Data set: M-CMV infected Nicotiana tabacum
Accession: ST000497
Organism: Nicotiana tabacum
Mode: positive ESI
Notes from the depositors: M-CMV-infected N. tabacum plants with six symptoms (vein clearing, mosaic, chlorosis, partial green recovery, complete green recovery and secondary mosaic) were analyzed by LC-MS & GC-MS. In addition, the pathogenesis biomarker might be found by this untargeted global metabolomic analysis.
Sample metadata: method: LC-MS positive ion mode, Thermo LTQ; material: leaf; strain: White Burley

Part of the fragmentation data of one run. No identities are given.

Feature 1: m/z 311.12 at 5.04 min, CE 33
1) {293.14, 9999}
2) {255.19, 4907}
3) {237.09, 3156}

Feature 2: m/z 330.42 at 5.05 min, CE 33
1) {313.51, 2102}
2) {312.45, 9999}
3) {286.46, 539}
4) {105.94, 582}
5) {101.92, 327}

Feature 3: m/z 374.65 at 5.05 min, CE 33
1) {357.47, 330}
2) {356.56, 1094}
3) {313.44, 2270}
4) {312.37, 9999}

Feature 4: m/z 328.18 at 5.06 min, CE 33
1) {310.28, 279}
2) {293.17, 9999}
3) {275.21, 4087}

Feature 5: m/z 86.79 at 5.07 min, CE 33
1) {86.89, 9999}
2) {68.89, 65}

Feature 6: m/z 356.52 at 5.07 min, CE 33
1) {339.46, 2414}
2) {338.52, 9999}
3) {337.26, 954}
4) {323.33, 731}
5) {312.38, 600}
6) {294.50, 228}
7) {289.14, 202}
8) {257.16, 494}
9) {197.02, 259}
10) {105.92, 294}

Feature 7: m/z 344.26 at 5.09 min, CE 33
1) {327.11, 9999}
2) {309.16, 860}

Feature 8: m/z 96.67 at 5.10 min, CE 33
1) {96.90, 2834}
2) {95.87, 9999}

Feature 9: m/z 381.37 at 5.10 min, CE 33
1) {336.35, 1847}
2) {335.32, 9999}
3) {334.32, 1086}
4) {309.18, 1169}

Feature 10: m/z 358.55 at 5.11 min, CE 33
1) {341.53, 2345}
2) {340.43, 9999}
3) {314.42, 529}
4) {313.23, 504}
5) {190.14, 615}
6) {106.01, 313}

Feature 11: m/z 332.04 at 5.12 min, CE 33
1) {314.82, 9999}
2) {313.40, 281}
3) {148.97, 1390}

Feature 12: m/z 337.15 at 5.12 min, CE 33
1) {322.58, 2688}
2) {320.69, 3991}
3) {319.49, 9833}
4) {318.79, 2925}
5) {308.46, 4367}
6) {305.13, 9999}
7) {304.38, 3527}
8) {301.33, 5737}
9) {294.71, 2751}
10) {291.37, 2739}
11) {287.23, 2885}
12) {279.42, 3127}
13) {268.97, 7861}
14) {267.89, 4155}

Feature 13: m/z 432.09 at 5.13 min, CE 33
1) {415.22, 9999}
2) {397.42, 228}

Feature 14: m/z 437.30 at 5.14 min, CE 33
1) {419.37, 828}
2) {408.43, 214}
3) {407.42, 1104}
4) {377.40, 442}
5) {304.23, 1283}
6) {303.23, 9999}
7) {259.13, 406}
8) {243.34, 238}

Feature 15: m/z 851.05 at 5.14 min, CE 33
1) {831.68, 259}
2) {804.60, 230}
3) {803.09, 221}
4) {437.44, 9999}

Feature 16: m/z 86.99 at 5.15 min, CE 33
1) {86.93, 9999}
2) {85.94, 1664}

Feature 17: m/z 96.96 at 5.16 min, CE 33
1) {96.96, 9999}
2) {69.02, 147}

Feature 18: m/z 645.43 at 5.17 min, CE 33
1) {484.34, 2013}
2) {483.36, 9999}
3) {381.22, 336}

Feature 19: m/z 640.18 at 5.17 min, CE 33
1) {478.20, 458}
2) {442.95, 9999}
3) {442.22, 742}
4) {354.94, 772}
5) {341.00, 1208}
6) {253.19, 520}
7) {239.09, 260}

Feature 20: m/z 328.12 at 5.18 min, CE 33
1) {310.16, 511}
2) {293.19, 3393}
3) {275.31, 9999}
4) {257.17, 1686}
5) {239.30, 1748}
6) {235.31, 1036}
7) {199.15, 246}
8) {172.97, 2359}
9) {171.08, 595}
10) {159.03, 260}
11) {154.96, 1880}
12) {145.18, 279}
13) {137.14, 265}
14) {109.02, 316}

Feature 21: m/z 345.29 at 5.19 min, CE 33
1) {328.26, 2102}
2) {327.31, 9999}
3) {326.34, 1445}
4) {317.41, 248}
5) {313.27, 312}
6) {310.38, 292}
7) {309.06, 482}
8) {303.40, 821}
9) {299.15, 554}
10) {298.18, 313}
11) {295.58, 283}
12) {272.47, 255}
13) {271.49, 435}
14) {247.27, 1272}

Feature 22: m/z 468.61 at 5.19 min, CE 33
1) {412.50, 459}
2) {381.37, 937}
3) {369.59, 2367}
4) {368.47, 9999}
5) {367.41, 321}
6) {329.43, 240}
7) {328.40, 1020}
8) {312.38, 487}
9) {311.38, 2279}

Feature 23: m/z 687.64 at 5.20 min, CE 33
1) {484.45, 1935}
2) {483.37, 9999}
3) {395.30, 346}
4) {381.31, 677}

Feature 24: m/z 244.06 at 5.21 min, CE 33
1) {227.04, 663}
2) {226.04, 2252}
3) {225.18, 1678}
4) {209.22, 684}
5) {208.15, 962}
6) {207.34, 306}
7) {198.20, 256}
8) {190.95, 9999}
9) {153.00, 1626}
10) {151.11, 406}

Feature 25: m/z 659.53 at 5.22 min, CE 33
1) {557.40, 237}
2) {498.44, 2220}
3) {497.47, 9999}
4) {395.33, 534}

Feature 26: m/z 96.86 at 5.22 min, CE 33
1) {96.97, 3078}
2) {95.81, 9999}

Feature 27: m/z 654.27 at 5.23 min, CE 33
1) {492.18, 296}
2) {456.94, 9999}
3) {354.89, 1753}
4) {354.22, 251}
5) {253.11, 908}

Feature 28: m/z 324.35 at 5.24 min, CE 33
1) {306.39, 9999}
2) {305.36, 3198}
3) {288.36, 2012}
4) {287.33, 1683}
5) {286.51, 1182}
6) {280.40, 787}
7) {262.26, 643}
8) {261.32, 625}
9) {258.34, 545}
10) {244.37, 630}
11) {239.18, 537}
12) {221.17, 859}
13) {113.09, 697}
14) {99.94, 2614}

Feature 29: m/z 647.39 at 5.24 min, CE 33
1) {325.49, 310}
2) {324.39, 9999}
3) {323.41, 2822}
4) {306.36, 213}

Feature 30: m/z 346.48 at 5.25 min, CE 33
1) {329.45, 5058}
2) {328.71, 9999}
3) {327.16, 1941}
4) {315.10, 1454}
5) {311.14, 1061}
6) {309.20, 1227}
7) {301.23, 990}
8) {283.74, 1455}
9) {279.11, 3235}
10) {265.22, 1008}
11) {260.06, 894}
12) {225.14, 847}
13) {194.55, 1437}

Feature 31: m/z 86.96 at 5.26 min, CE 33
1) {86.90, 9999}
2) {86.01, 809}

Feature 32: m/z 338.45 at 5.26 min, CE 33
1) {322.42, 1155}
2) {321.36, 9999}
3) {304.35, 840}
4) {303.40, 6533}
5) {282.41, 554}
6) {268.27, 716}
7) {254.31, 579}
8) {240.37, 760}
9) {226.27, 591}
10) {212.29, 642}
11) {177.20, 401}
12) {163.01, 482}
13) {149.21, 525}
14) {135.03, 446}

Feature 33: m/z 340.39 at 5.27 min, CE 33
1) {323.31, 602}
2) {322.20, 9999}
3) {312.15, 555}
4) {305.42, 640}
5) {304.38, 3152}
6) {287.24, 4057}
7) {269.39, 908}
8) {261.16, 2915}
9) {243.32, 1211}
10) {229.22, 346}
11) {227.24, 273}
12) {221.14, 256}
13) {203.21, 609}
14) {177.14, 534}

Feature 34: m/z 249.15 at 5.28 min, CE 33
1) {194.16, 637}
2) {193.03, 9999}
3) {137.05, 258}

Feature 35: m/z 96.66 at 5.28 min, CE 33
1) {96.88, 1985}
2) {95.83, 9999}

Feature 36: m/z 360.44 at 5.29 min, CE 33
1) {342.83, 9999}
2) {341.19, 322}
3) {162.95, 1107}

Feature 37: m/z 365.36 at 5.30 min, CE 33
1) {347.52, 530}
2) {346.72, 443}
3) {333.33, 202}
4) {332.18, 216}
5) {320.33, 263}
6) {319.23, 384}
7) {244.24, 1056}
8) {243.23, 9999}

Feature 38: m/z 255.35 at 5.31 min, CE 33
1) {156.11, 1232}
2) {131.10, 720}
3) {130.12, 9999}

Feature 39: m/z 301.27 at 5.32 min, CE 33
1) {283.02, 226}
2) {246.04, 963}
3) {245.14, 9999}
4) {170.93, 680}

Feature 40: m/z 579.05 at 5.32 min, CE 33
1) {301.16, 9999}

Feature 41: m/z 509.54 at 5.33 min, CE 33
1) {491.52, 1786}
2) {490.48, 711}
3) {478.27, 784}
4) {477.51, 996}
5) {463.59, 746}
6) {453.51, 835}
7) {401.28, 798}
8) {375.03, 741}
9) {373.26, 1178}
10) {348.36, 2452}
11) {347.38, 9228}
12) {259.04, 9999}
13) {203.13, 8774}
14) {185.14, 2846}

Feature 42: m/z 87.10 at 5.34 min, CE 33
1) {86.94, 9999}
2) {86.05, 462}

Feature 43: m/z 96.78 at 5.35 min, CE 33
1) {96.95, 6874}
2) {95.89, 9999}

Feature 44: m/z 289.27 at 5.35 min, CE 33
1) {272.22, 414}
2) {271.25, 9999}
3) {270.53, 2431}
4) {245.28, 437}
5) {233.16, 317}
6) {231.14, 512}
7) {229.11, 327}
8) {220.94, 1146}
9) {215.14, 644}
10) {187.14, 286}
11) {149.14, 262}
12) {147.03, 266}
13) {135.03, 370}
14) {106.10, 435}

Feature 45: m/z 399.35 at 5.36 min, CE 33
1) {300.28, 368}
2) {299.22, 9999}
3) {199.03, 2822}

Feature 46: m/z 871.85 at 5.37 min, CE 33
1) {594.57, 3069}
2) {593.59, 9999}
3) {592.71, 2561}
4) {561.44, 206}
5) {534.48, 1637}
6) {533.49, 5844}

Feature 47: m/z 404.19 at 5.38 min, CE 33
1) {387.20, 9999}
2) {386.54, 792}
3) {369.56, 289}

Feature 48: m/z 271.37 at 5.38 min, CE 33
1) {243.13, 2121}
2) {229.19, 5058}
3) {215.15, 9999}
4) {201.21, 5248}
5) {189.13, 2226}
6) {187.23, 4575}
7) {177.13, 2925}
8) {175.20, 2012}
9) {173.06, 2988}
10) {163.15, 2314}
11) {161.11, 2946}
12) {159.02, 2319}
13) {149.05, 2035}
14) {147.05, 3110}

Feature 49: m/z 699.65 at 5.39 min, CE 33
1) {538.56, 2314}
2) {537.61, 9999}
3) {421.21, 286}
4) {365.34, 529}

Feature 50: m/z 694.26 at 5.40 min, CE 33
1) {676.80, 2040}
2) {663.73, 4824}
3) {663.01, 1498}
4) {661.88, 1373}
5) {659.53, 3693}
6) {658.79, 1256}
7) {519.39, 1461}
8) {514.94, 4145}
9) {513.72, 1324}
10) {497.36, 9999}
11) {493.68, 1057}
12) {353.45, 9613}
13) {335.43, 1715}
14) {261.18, 1623}

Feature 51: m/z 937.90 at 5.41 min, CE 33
1) {776.72, 438}
2) {775.75, 981}
3) {682.71, 3005}
4) {681.62, 9999}
5) {660.61, 2070}
6) {659.63, 8285}
7) {519.59, 595}
8) {497.50, 526}
9) {405.29, 203}
10) {347.27, 202}

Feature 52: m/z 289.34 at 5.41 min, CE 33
1) {271.28, 9999}
2) {245.21, 957}
3) {231.22, 2815}
4) {229.41, 263}
5) {215.26, 619}
6) {205.25, 348}
7) {201.24, 512}
8) {179.09, 272}
9) {165.10, 291}
10) {161.16, 430}
11) {147.06, 264}
12) {135.22, 421}
13) {133.17, 510}
14) {123.09, 334}

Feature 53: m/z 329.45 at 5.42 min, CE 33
1) {312.37, 2956}
2) {311.19, 9999}
3) {296.67, 303}
4) {287.24, 625}
5) {273.21, 380}
6) {265.22, 296}
7) {238.22, 398}
8) {229.51, 226}

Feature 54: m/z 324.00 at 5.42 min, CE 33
1) {308.71, 2776}
2) {307.30, 2612}
3) {306.32, 9999}
4) {305.29, 5151}
5) {304.55, 971}
6) {291.00, 6777}
7) {288.50, 1573}
8) {287.38, 2088}
9) {280.37, 1255}
10) {271.32, 1396}
11) {244.45, 788}
12) {239.32, 895}
13) {221.39, 778}
14) {99.90, 2212}

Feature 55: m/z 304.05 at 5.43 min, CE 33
1) {286.92, 9999}
2) {286.09, 1271}
3) {199.14, 2359}
4) {111.08, 216}

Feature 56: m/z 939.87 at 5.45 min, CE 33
1) {776.80, 747}
2) {775.78, 783}
3) {684.56, 235}
4) {683.56, 1418}
5) {682.60, 6137}
6) {681.61, 9999}
7) {661.61, 689}
8) {660.59, 3232}
9) {659.55, 5092}
10) {520.55, 267}
11) {519.49, 490}
12) {497.58, 312}

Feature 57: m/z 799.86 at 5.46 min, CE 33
1) {522.57, 2187}
2) {521.48, 9999}
3) {520.51, 1961}
4) {519.48, 8764}

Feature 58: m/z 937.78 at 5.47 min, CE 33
1) {776.74, 363}
2) {775.77, 713}
3) {682.52, 2829}
4) {681.56, 9999}
5) {660.66, 1222}
6) {659.70, 5087}
7) {519.60, 496}
8) {497.53, 363}
9) {405.21, 234}

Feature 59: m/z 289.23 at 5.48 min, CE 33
1) {271.30, 9999}
2) {245.13, 882}
3) {233.30, 413}
4) {231.27, 1926}
5) {229.25, 358}
6) {215.16, 877}
7) {205.43, 317}
8) {203.20, 385}
9) {201.25, 400}
10) {179.12, 356}
11) {161.04, 507}
12) {135.11, 497}
13) {133.07, 546}
14) {123.10, 323}

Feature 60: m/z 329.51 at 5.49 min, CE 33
1) {312.36, 3567}
2) {311.27, 9999}
3) {310.43, 3095}
4) {293.20, 366}
5) {284.08, 519}
6) {283.04, 994}
7) {282.33, 2553}
8) {267.33, 277}
9) {250.60, 463}
10) {240.09, 321}
11) {237.18, 710}
12) {187.10, 410}
13) {153.48, 460}
14) {134.97, 337}
